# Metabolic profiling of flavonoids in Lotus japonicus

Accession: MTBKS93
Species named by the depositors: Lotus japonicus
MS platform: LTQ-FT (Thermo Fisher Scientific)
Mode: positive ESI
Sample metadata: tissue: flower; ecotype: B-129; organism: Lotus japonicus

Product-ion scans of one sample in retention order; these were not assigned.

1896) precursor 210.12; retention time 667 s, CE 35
174.97 79
192.91 999
193.98 57

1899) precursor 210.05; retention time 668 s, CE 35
174.99 79
192.88 999
193.89 55

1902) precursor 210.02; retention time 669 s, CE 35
175.01 80
192.93 999
193.99 45

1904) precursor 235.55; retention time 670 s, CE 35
86.04 999
87.05 57
190.07 33
195.18 22
203.15 22
212.19 37
214.14 22
216.07 24
217.13 59

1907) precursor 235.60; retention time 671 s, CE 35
85.98 999
87.16 57
203.23 38
212.13 34
217.04 48
218.08 22

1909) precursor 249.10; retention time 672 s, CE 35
101.06 55
115.00 313
117.10 115
173.01 999
174.03 39
175.04 75
231.05 46

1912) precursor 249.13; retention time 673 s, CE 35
101.11 55
114.98 309
117.08 115
173.04 999
174.13 53
174.99 85
231.14 57

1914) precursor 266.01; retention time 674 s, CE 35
249.03 999

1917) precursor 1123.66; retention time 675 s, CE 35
863.45 28
898.49 23
994.58 74
995.63 32
1037.62 39
1038.63 29
1065.57 999
1066.61 608
1067.61 206
1095.53 26
1105.59 233
1106.64 160
1107.79 55

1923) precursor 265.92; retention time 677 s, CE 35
249.05 999

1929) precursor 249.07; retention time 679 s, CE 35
101.03 38
115.01 319
117.04 112
173.03 999
174.00 52
175.04 79
231.10 53

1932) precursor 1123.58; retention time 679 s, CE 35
864.47 20
898.54 20
994.63 73
995.66 45
1037.74 46
1038.67 27
1065.60 999
1066.64 664
1067.68 151
1095.54 38
1096.61 21
1105.69 262
1106.67 164
1107.80 70

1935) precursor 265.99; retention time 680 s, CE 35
249.12 999

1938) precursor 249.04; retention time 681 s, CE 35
100.97 64
115.00 334
117.06 151
173.01 999
174.17 38
174.95 70
230.95 73

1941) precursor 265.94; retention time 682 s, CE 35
246.94 22
249.05 999

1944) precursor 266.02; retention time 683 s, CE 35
249.00 999

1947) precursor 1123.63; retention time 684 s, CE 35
863.47 24
994.62 75
995.68 35
1037.71 40
1038.64 31
1065.61 999
1066.59 567
1067.61 171
1095.64 30
1096.59 21
1105.67 244
1106.64 144
1107.71 53

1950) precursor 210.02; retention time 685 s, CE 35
174.95 69
192.91 999
193.99 47

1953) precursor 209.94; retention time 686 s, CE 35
174.93 82
192.94 999
193.92 28

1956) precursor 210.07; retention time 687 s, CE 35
175.04 97
192.93 999
194.03 52

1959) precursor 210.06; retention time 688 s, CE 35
175.04 71
192.94 999
193.92 59

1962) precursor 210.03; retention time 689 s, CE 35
174.90 70
192.89 999
194.01 47

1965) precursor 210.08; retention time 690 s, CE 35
174.95 87
192.95 999
193.93 56

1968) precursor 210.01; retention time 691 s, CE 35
174.94 81
192.92 999
193.98 51

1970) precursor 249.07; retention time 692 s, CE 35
101.03 59
115.03 313
117.00 120
173.06 999
174.18 25
174.96 62
231.10 71

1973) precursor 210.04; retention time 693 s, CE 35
174.96 83
192.89 999
193.99 55

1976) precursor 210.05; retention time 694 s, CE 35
174.93 80
192.91 999
193.94 47

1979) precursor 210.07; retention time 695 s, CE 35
174.92 75
192.93 999
193.93 45

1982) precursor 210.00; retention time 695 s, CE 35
174.92 75
192.93 999
193.90 52

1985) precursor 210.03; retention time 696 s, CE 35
174.95 73
192.95 999
194.06 41

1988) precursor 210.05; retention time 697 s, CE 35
174.92 72
192.91 999
194.04 40

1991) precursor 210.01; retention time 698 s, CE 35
174.93 76
192.94 999
193.95 37

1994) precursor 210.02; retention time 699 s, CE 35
175.00 71
192.92 999
193.92 48

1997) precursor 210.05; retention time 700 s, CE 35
174.97 75
192.88 999
193.99 42

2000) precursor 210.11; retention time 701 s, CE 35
174.93 76
192.94 999
193.91 54

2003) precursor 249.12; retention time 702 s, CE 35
101.09 55
114.96 298
117.13 108
172.98 999
173.98 42
174.99 68
230.94 64

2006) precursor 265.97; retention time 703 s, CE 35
249.14 999

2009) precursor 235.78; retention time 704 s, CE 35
86.01 999
87.03 52
142.08 30
195.13 24
217.05 104
218.12 33
219.11 23

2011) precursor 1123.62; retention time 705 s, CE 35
863.50 24
994.59 80
995.55 46
1037.57 30
1038.62 30
1065.59 999
1066.61 607
1067.77 158
1095.58 39
1096.62 21
1105.62 232
1106.63 151
1107.72 51

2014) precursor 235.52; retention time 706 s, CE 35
86.01 999
87.01 58
195.11 24
214.08 34
216.89 179
218.00 29
